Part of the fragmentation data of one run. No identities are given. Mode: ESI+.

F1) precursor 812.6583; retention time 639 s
strong (>30%): 110.9451 187.1106 209.1243 226.9908 296.1497 348.0098 367.3349 368.0240 370.0521 392.0214 410.0496 425.3392 544.1497 580.2368 794.5794 795.6035 796.5932
medium (5-30%): 158.0380 163.0706 190.1123 239.1431 286.1375 420.9712 454.1499 458.1079 515.1805 558.1975 652.1904

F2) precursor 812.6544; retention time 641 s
strong (>30%): 107.0497 150.0603 164.0677 169.1298 196.0442 203.1069 210.0409 226.9987 301.1459 323.0168 356.0760 382.0652 431.0314 432.2249 452.9636 467.1893 491.1770 569.2101 593.1847 696.2772 696.3905 775.5073 794.5974 795.5921 809.4017 810.4023
medium (5-30%): 171.0066 234.0692

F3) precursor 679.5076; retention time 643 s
strong (>30%): 109.0225 112.0772 136.0436 173.0884 226.9918 277.1002 277.1822 283.1351 292.2006 333.1196 336.2290 337.0793 337.2253 400.1545 400.1847 421.2271 432.9684 437.1915 438.2038 438.7155 463.8084 497.2137 535.4717 536.4685 538.4897 622.0440 677.3007
medium (5-30%): 237.0828

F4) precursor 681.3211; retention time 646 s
strong (>30%): 591.2699 679.4615
medium (5-30%): 119.0093 136.0580 155.1212 167.0818 237.1845 290.1390 319.2230 324.0667 335.2206 337.2316 343.1812 348.0786 351.2183 352.1808 353.1286 367.2539 377.1104 388.1894 392.3235 481.6837 567.2629 592.3019 622.0287 635.2671 677.4235 678.4566

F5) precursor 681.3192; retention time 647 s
strong (>30%): 337.2353 591.2849 592.2766 679.4559
medium (5-30%): 97.0660 124.0594 155.0655 156.0438 159.0732 165.0580 195.0976 211.1053 219.1693 282.1183 309.1699 331.1313 368.1031 370.0513 395.1363 397.0807 421.1305 545.2742 546.2581 583.3489 622.0385 635.2615 636.2668 678.4559

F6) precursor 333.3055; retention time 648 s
strong (>30%): 225.0435
medium (5-30%): 95.0165 95.0489 95.0872 96.9964 99.0474 120.0800 121.0972 125.1068 127.0749 131.0754 140.1476 149.0611 156.1133 176.1007 191.0074 204.0735 207.0366 223.0602 226.0443 227.0287 263.2105 275.1620 281.0470 282.0471 283.0471 299.0627 300.0685

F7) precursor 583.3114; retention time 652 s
strong (>30%): 183.0919 188.1330 200.0413 201.0316 203.0846 205.0485 221.9498 237.0835 245.0884 263.0512 269.1894 271.0431 302.1204 303.1922 313.2803 321.0811 361.1860 363.1283 364.0791 366.1249 398.1310 417.1563 456.9052 537.2514 538.2758 558.0137 572.2626 581.2216

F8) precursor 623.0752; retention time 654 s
strong (>30%): 477.9903 540.0064
medium (5-30%): 269.9371 289.9409 290.9265 291.9375 311.9454 331.9518 333.9549 351.9598 393.9700 413.9759 415.9759 455.9849 457.9890 475.9906 478.9869 541.0109 558.0171 559.0286
weak (<5%): 248.9814 353.9504

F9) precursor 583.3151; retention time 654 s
strong (>30%): 125.0738 150.9790 153.1366 166.0840 167.0838 171.0632 185.1673 186.1650 198.1910 224.1348 226.9906 244.1264 245.0919 257.9671 297.1242 301.3010 320.1513 323.1234 325.2421 335.1838 338.0740 355.3023 377.1379 400.2338 449.1555 507.2610 512.2695 558.0148

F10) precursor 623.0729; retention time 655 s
strong (>30%): 477.9920 540.0083 558.0181
medium (5-30%): 289.9445 311.9493 331.9547 333.9514 351.9628 353.9601 393.9716 395.9697 413.9795 415.9756 455.9870 457.9835 475.9959 478.9828 541.0110
weak (<5%): 269.9350 291.9420 349.9659 352.9408 373.9667 559.0247

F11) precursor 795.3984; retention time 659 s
strong (>30%): 124.0405 177.1323 184.0483 211.0580 269.1342 298.1277 303.9715 381.1328 477.1041 512.2296 659.3815 693.2844 705.3445 749.3198 792.3104 792.3643 793.3915
medium (5-30%): 217.1166 248.9744 351.0446 419.0837 419.1174 444.3016 454.1695 541.2296 652.1274 680.0372 750.3575

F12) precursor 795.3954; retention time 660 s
strong (>30%): 111.0837 144.0738 145.0943 207.0507 247.0238 252.9512 258.1380 278.0760 302.1385 315.1286 336.1013 345.1639 379.2356 390.0847 417.1007 438.1178 449.2097 453.1629 479.2828 482.0808 507.0289 507.1560 561.5136 589.9344 707.3509 750.3411 793.2526 793.5405

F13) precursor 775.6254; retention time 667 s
strong (>30%): 433.3050 691.5213 692.5240 757.5545 758.5566
medium (5-30%): 114.0522 167.1423 211.1081 223.2018 234.8787 237.2219 241.1131 241.2115 336.2473 338.2658 385.1306 434.3098 445.3061 447.3414 448.1584 451.3090 463.3289 517.3566 625.5089 693.5447 721.5273 739.5450 740.5477

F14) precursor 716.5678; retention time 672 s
strong (>30%): 575.5029 576.5039
medium (5-30%): 116.0669 133.1062 135.1161 197.1002 203.1074 205.0151 226.9960 235.1284 237.2182 247.2390 254.0395 280.2658 306.0566 313.0880 323.1584 357.1976 386.9940 416.1484 526.1691 558.1371 577.5209 578.5021 714.3894
weak (<5%): 238.2244 295.1396 643.4311

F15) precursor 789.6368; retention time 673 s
strong (>30%): 381.3134 639.5263 640.5329 705.5416 706.5378 771.5698
medium (5-30%): 116.0703 128.0688 145.0960 165.0970 203.0932 219.2109 223.1084 237.2240 241.1235 335.3045 352.2939 353.3047 382.3315 399.3338 447.3278 447.3952 495.3356 641.5370 735.5414 736.5463 753.5530 772.5799

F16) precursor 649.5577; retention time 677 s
strong (>30%): 137.0682 174.9752 337.2346 391.2957 395.2677 535.4387 647.5375
medium (5-30%): 115.0880 138.0727 158.9747 179.0814 192.9823 197.0317 335.2243 353.1454 367.1263 373.2879 374.2611 375.2697 379.2521 392.3005 395.3327 402.1924 487.2226 632.4810 632.5148 633.4935 647.4266

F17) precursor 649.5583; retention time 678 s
strong (>30%): 137.0682 391.2907 535.4363
medium (5-30%): 109.0998 115.0836 138.0706 140.9685 158.9804 160.9754 174.9721 176.9917 281.2067 323.2571 335.2180 337.2351 373.2807 374.2659 392.2949 395.2700 395.3134 536.4357 537.4380 631.5109 632.4963
weak (<5%): 319.2182 365.3116 471.1740 647.5519

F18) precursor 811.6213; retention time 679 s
strong (>30%): 299.1204 649.5095 691.5222 692.5226
medium (5-30%): 133.0886 153.0704 163.1489 179.0805 251.0261 335.1406 373.2530 402.1812 433.3089 434.3217 445.3286 469.2031 521.3328 535.4246 553.3476 627.5312 631.1182 661.5164 706.4381 731.5573 750.2578 773.5456 775.5326 797.6094

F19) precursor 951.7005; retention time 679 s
strong (>30%): 237.2218 627.5312 649.5066 705.5433 706.5446 771.5687 933.6262 934.6148
medium (5-30%): 114.0577 238.2227 255.2320 351.2994 369.3142 447.3197 628.5346 639.5223 650.5252 671.5018 705.4802 707.5744 735.5443 736.5638 753.5605 755.5627 772.5759 915.6066 916.6494 935.6132

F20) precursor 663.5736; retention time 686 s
strong (>30%): 137.0690 405.3075 549.4507
medium (5-30%): 136.0626 137.1000 138.0733 387.2981 388.2785 389.2730 391.2963 406.3118 550.4486 551.4594 645.5109 646.5232 647.5019
weak (<5%): 155.0837 661.4423

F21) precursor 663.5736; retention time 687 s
strong (>30%): 137.0688 405.3078 549.4442
medium (5-30%): 138.0756 387.2973 388.2795 389.3022 406.3141 550.4523 551.4474 646.5013
weak (<5%): 282.2155 293.2350 294.1315 366.1374 391.2932 411.3394 647.5028 661.4358

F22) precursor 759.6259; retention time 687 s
strong (>30%): 675.5310 676.5331 741.5597
medium (5-30%): 150.0919 211.1032 219.2085 223.1093 223.2100 224.2129 237.2227 241.1198 352.2820 353.3135 381.3069 419.3237 433.3011 447.3217 451.3202 463.3337 465.3352 598.5179 609.5224 677.5448 705.5377 723.5564 724.5546 742.5709 743.5614

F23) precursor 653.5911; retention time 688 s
strong (>30%): 115.0866 366.3016 383.3336
medium (5-30%): 116.0685 116.1358 133.0986 137.0717 138.0716 235.1302 263.2355 321.2533 337.0942 351.2084 353.2813 365.3184 377.3116 378.2993 379.3108 391.2936 392.3061 394.3146 395.3194 397.3342 413.3427 537.4460 650.5143 651.5082 651.5538

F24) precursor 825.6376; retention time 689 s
strong (>30%): 299.1216 705.5400 706.5388
medium (5-30%): 149.0701 229.9882 237.1198 250.9698 314.1813 379.3791 407.1873 429.3181 447.3144 457.2208 549.4415 567.3710 641.5560 663.5207 663.5692 664.5174 675.5244 676.5240 707.5458 708.5461 789.5690 790.5660 807.5643 808.5707 823.3857

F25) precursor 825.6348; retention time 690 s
strong (>30%): 705.5394 706.5426
medium (5-30%): 133.0854 137.0981 149.0729 179.0831 184.0984 197.0949 237.0871 238.0213 261.0684 272.9400 305.0821 447.3261 549.2250 549.4571 567.3660 646.4919 663.5394 675.5205 676.5297 707.5370 745.5739 789.5723 790.5692 807.5656 823.3195 823.6075

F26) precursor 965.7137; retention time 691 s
strong (>30%): 663.5251 719.5533 720.5563 749.5618 785.5753 947.6433 948.6531
medium (5-30%): 114.0597 137.0704 141.1330 223.1040 241.1177 251.2389 364.2888 383.3304 461.3405 491.3554 597.5321 641.5467 642.5416 664.5333 685.5217 721.5646 750.5720 767.5805 768.5854 786.5935 949.6365

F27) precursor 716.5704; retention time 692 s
strong (>30%): 575.5067 576.5118
medium (5-30%): 109.0991 157.1250 187.1104 237.2250 238.2210 337.7487 400.3071 405.2656 455.3466 577.5165 713.5905 714.4412 714.5667
weak (<5%): 116.0718 127.0734 143.0736 206.1199 268.2604 279.1003 311.2625 341.1557 380.0507 403.2332 432.1958 542.2686 578.5204

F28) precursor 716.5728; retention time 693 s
strong (>30%): 575.4999 576.5083
medium (5-30%): 109.0995 133.0842 133.9802 149.1338 187.1082 229.1122 237.2269 265.2502 267.3073 280.2725 309.1680 311.2564 339.2909 366.2904 431.2129 572.4736 577.5031 583.2271 713.5657 714.5696
weak (<5%): 125.0622 137.1336 170.0867 237.2689 578.4462 713.3385

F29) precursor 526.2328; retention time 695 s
strong (>30%): 255.9508 257.9598 271.9530 273.9561 282.9446 283.9421 297.9389 299.9355 301.9418 315.9403 317.9444 524.1942
medium (5-30%): 127.0901 136.9093 254.9557 256.9550 258.9614 272.9524 280.9327 281.9392 283.2603 298.9559 302.9434 303.9416 316.9472 321.1145 414.0634 523.1883

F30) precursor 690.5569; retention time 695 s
strong (>30%): 549.4885 550.4891
medium (5-30%): 125.1020 237.2214 239.2371 280.2607 376.3170 413.2691 551.4868 552.5004 655.4992 656.4968
weak (<5%): 98.1071 117.0881 130.0971 136.1185 221.2240 260.0972 283.1188 375.2508 524.2020 653.4077

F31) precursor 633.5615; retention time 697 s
strong (>30%): 137.0672 519.4349
medium (5-30%): 138.0740 193.0838 205.0127 229.0440 319.2166 373.2839 374.2708 391.2990 392.2992 520.4353 615.5095 616.4923 617.4926 631.3936 631.4699 631.9639
weak (<5%): 116.0660 143.0762 190.0558 269.9972 284.9965 293.1996 323.2910 340.1379 356.0764 378.2863

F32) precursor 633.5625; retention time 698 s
strong (>30%): 137.0686
medium (5-30%): 373.2819 374.2646 391.3023 392.2929 519.4384 520.4440 615.5040 616.4859

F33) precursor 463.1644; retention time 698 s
strong (>30%): 223.0631 225.0426 299.0627
medium (5-30%): 149.0451 167.0516 207.0316 211.0238 224.0652 226.0469 227.0368 228.0289 267.0009 281.0505 283.0333 285.0108 286.0105 300.0612 301.0553 355.0676
weak (<5%): 245.0254 268.9936

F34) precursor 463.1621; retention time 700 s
strong (>30%): 223.0621 225.0414 227.0228 299.0632
medium (5-30%): 150.1019 167.0571 182.0549 194.0208 194.1125 209.0170 209.1311 210.0081 211.0274 212.0336 224.0678 228.0222 229.0019 245.0326 266.9945 281.0490 282.0583 283.0403 285.0138 287.0131 300.0719 301.0670 303.0110 418.1816

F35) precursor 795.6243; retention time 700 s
strong (>30%): 299.1210 633.5138 675.5295 676.5446
medium (5-30%): 95.0878 125.0240 157.1312 177.1104 179.0772 195.1453 197.0810 231.1374 300.1258 319.2468 389.3375 433.3001 435.9722 483.3104 545.1837 559.5200 634.5098 645.5198 646.5108 677.5272 759.5643 760.5377 777.5638 793.4766

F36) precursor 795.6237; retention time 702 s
strong (>30%): 299.1191 675.5250 676.5302
medium (5-30%): 179.0594 209.0949 385.1447 434.3012 461.3364 569.9218 633.5245 635.5302 645.5154 646.5368 677.5275 715.5739 759.5480 760.5470 777.5566 793.4869
weak (<5%): 115.0816 127.0880 186.0491 357.0761 395.7799 519.4324 537.3259 655.4963 778.5809

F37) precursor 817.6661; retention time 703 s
strong (>30%): 461.3403 655.5025 733.5740 734.5767 799.6010
medium (5-30%): 114.0566 163.1471 165.1126 233.2241 251.2353 259.1295 366.3017 462.3366 463.3582 473.3301 491.3541 656.5077 667.5615 697.5310 701.5461 735.5912 745.5644 757.5152 763.5888 764.5806 781.5983 800.6169 801.6287

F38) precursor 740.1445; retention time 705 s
strong (>30%): 109.0922 111.0446 148.0361 148.0755 161.0880 164.0053 170.0918 185.0776 187.0985 202.0787 232.9871 242.1363 337.1268 345.0170 445.1212 575.5008 685.4879 737.5043 738.5149
medium (5-30%): 133.0948 217.0751 293.1707 364.9485 382.3037 490.1922 576.5029 643.6142 692.5064

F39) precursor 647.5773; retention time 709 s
strong (>30%): 137.0685
medium (5-30%): 138.0723 174.9737 387.2993 405.3116 533.4540 534.4562 629.5256 630.5172
weak (<5%): 192.9886 535.4454

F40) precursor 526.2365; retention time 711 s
strong (>30%): 271.9523 272.9552 273.9513 283.9397 297.9299 299.9316 301.9488 315.9394 317.9428 524.1943
medium (5-30%): 136.9054 241.9547 253.9436 254.9447 255.9546 256.9689 257.9581 274.9637 281.9358 282.9416 298.9297 300.9557 313.9392 314.9409 316.9424 318.9362 368.0674 523.2021

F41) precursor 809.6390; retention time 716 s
strong (>30%): 689.5433 690.5502
medium (5-30%): 137.0689 179.0810 299.1252 447.3295 448.3164 533.4557 534.4310 647.5342 648.5364 659.5337 669.5149 691.5452 773.5543 774.5842 791.5694 805.5300
weak (<5%): 121.1032 139.0783 140.0776 209.0820 248.0166 385.9603 401.2259 409.2056 660.5556 705.3694

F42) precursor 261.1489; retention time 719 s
strong (>30%): 112.0738 121.0659 124.0761 135.0910 146.0845 167.0733 177.0764 185.0793 188.1078 189.1330 194.0634 197.0127 200.1222 205.0490 217.1300 231.1236 245.1482 252.1366

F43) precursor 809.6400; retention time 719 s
strong (>30%): 299.1230 689.5421 690.5477
medium (5-30%): 137.0689 179.0826 533.4523 647.5330 648.5505 659.5180 691.5428 773.5623 774.5809 791.5740 807.5378
weak (<5%): 263.1320 277.1423 534.4594 630.5128 689.4532 719.5705 774.5404 792.6365 807.3721

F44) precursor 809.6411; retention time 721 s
strong (>30%): 299.1191 689.5429 690.5403
medium (5-30%): 179.0767 533.4543 534.4607 647.5375 648.5361 659.5393 669.5206 691.5494 773.5488 774.5523 774.5984 791.5684 807.4172
weak (<5%): 115.1139 146.1107 197.0808 226.9880 248.2541 377.2610 391.2861 643.5360 689.2335 792.5861 805.5390 808.0466

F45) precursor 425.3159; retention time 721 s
strong (>30%): 147.1185 149.0235 195.0986 210.1133 237.1126 279.1679 298.1605 315.1129 335.2590 354.1677 378.2314 407.2837 423.1419
medium (5-30%): 123.0407 135.1178 151.0891 166.0501 172.0146 175.1481 178.0431 185.1176 205.0547 210.1379 233.0575 275.1170 310.1398 333.1323 408.3104

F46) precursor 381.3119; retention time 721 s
strong (>30%): 279.1722 291.1690 336.2298
medium (5-30%): 121.1027 123.0378 124.0741 126.0920 149.0585 178.1300 179.0885 180.1023 192.0230 203.1164 206.1181 209.0882 225.1627 234.1185 235.1185 236.1296 237.1500 239.1373 250.1453 251.1387 264.1626 292.1727 306.2161 321.2073 335.0403

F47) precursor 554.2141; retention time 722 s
strong (>30%): 223.0643 225.0437 285.0103 299.0614 355.0709 356.0716
medium (5-30%): 167.0527 207.0323 224.0641 226.0433 227.0222 267.0009 268.9799 281.0510 283.0402 286.0121 287.0063 300.0627 301.0593 303.0192 357.0660 359.0281 371.1017 373.0837 551.6348
weak (<5%): 304.0184

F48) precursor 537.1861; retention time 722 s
strong (>30%): 282.2812
medium (5-30%): 131.0708 132.9867 138.0526 195.0604 200.0987 210.1295 221.1334 223.0672 225.0492 265.0111 268.9783 281.2954 282.0512 283.0327 283.2846 285.0122 299.0611 299.3036 301.0679 303.0175 355.0721 356.0747 357.0586 461.2866 462.2714 474.2229 479.2544

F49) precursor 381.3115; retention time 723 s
strong (>30%): 126.0891 234.1138 291.1718 336.2289
medium (5-30%): 103.1252 111.0827 127.0929 148.0460 155.1074 164.1026 173.0853 175.0298 178.0853 180.1074 192.1229 195.0345 223.0852 225.1591 236.1324 237.1153 264.0356 265.1473 279.1684 292.1731 309.1832 318.2239 322.2271 337.2298

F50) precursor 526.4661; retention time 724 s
strong (>30%): 133.0844 134.9048 255.9458 256.9614 257.9553 271.9543 272.9526 273.9542 283.9376 297.9346 299.9338 301.9530 315.9410 317.9377 327.2049 370.0769 523.5963 524.1996
medium (5-30%): 122.0612 253.9375 275.9501 281.9387 282.9408 300.9510 316.9659 318.9396 319.9451 524.6112

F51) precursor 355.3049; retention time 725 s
strong (>30%): 95.0093 97.0987 103.0792 119.0562 148.0795 149.0541 155.0708 158.0969 179.1487 182.0906 196.1112 206.1163 209.0389 209.1185 211.1536 217.1067 219.0992 229.0563 229.1674 251.0798 272.1222 290.1128 310.2504 313.1451 313.2146 338.3442 339.0564 353.2758

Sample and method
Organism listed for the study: Colostethus panamansis
Instrument: maXis
This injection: setting: ventral skin; medium: R2A broth; extract: ethyl acetate
Project: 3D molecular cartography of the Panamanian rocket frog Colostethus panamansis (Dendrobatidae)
